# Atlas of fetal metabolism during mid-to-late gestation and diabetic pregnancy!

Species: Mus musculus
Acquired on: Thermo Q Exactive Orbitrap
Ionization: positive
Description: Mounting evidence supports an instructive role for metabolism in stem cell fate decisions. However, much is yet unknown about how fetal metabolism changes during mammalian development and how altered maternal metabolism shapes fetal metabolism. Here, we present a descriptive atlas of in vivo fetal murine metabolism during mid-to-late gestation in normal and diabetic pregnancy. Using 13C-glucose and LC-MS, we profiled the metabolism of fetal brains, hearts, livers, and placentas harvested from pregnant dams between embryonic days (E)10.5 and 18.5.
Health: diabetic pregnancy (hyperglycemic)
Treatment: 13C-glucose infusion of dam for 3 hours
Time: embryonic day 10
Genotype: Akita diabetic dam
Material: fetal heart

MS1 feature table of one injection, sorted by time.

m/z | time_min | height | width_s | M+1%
590.3620 | 1.32 | 1.3e6 | 12 | -
532.3564 | 1.38 | 1.1e6 | 15 | -
509.2803 | 1.38 | 4.7e5 | 15 | -
504.3249 | 1.43 | 1.1e8 | 17 | 30
654.3334 | 1.43 | 4.2e7 | 17 | 37
389.2546 | 1.43 | 4.8e6 | 17 | 73
351.2440 | 1.43 | 4.3e6 | 20 | 64
294.8617 | 1.43 | 3.3e6 | 14 | 51
637.3052 | 1.43 | 2.9e6 | 17 | 36
72.7031 | 1.43 | 2.5e6 | 11 | -
362.9875 | 1.43 | 2.2e6 | 14 | 47
292.1928 | 1.43 | 1.9e6 | 14 | 30
263.6849 | 1.43 | 1.9e6 | 17 | -
363.2383 | 1.43 | 1.8e6 | 14 | -
801.5540 | 1.43 | 1.7e6 | 17 | 55
334.4794 | 1.43 | 1.7e6 | 12 | 44
292.4436 | 1.43 | 1.4e6 | 14 | -
334.7303 | 1.43 | 1.4e6 | 14 | -
290.1897 | 1.43 | 1.3e6 | 14 | 59
70.9259 | 1.43 | 1.2e6 | 17 | -
263.9357 | 1.43 | 1.2e6 | 12 | -
672.3438 | 1.43 | 1.2e6 | 17 | 29
528.3138 | 1.43 | 1.2e6 | 17 | -
350.2075 | 1.43 | 1.1e6 | 14 | 45
384.5827 | 1.43 | 1.1e6 | 17 | 76
680.4820 | 1.43 | 1.1e6 | 17 | 51
702.2149 | 1.43 | 1.0e6 | 14 | 56
72.8146 | 1.43 | 8.4e5 | 14 | -
433.7828 | 1.43 | 8.0e5 | 20 | -
973.5893 | 1.43 | 7.5e5 | 12 | 72
328.2005 | 1.43 | 7.3e5 | 9 | -
776.2336 | 1.43 | 7.1e5 | 17 | 71
427.2658 | 1.43 | 6.8e5 | 23 | 58
288.6889 | 1.43 | 6.1e5 | 12 | -
405.2742 | 1.43 | 6.0e5 | 31 | 81
350.5724 | 1.43 | 5.8e5 | 25 | -
502.0154 | 1.43 | 5.6e5 | 19 | -
405.5253 | 1.43 | 5.5e5 | 12 | -
434.0335 | 1.43 | 5.1e5 | 23 | -
479.3105 | 1.43 | 4.7e5 | 20 | -
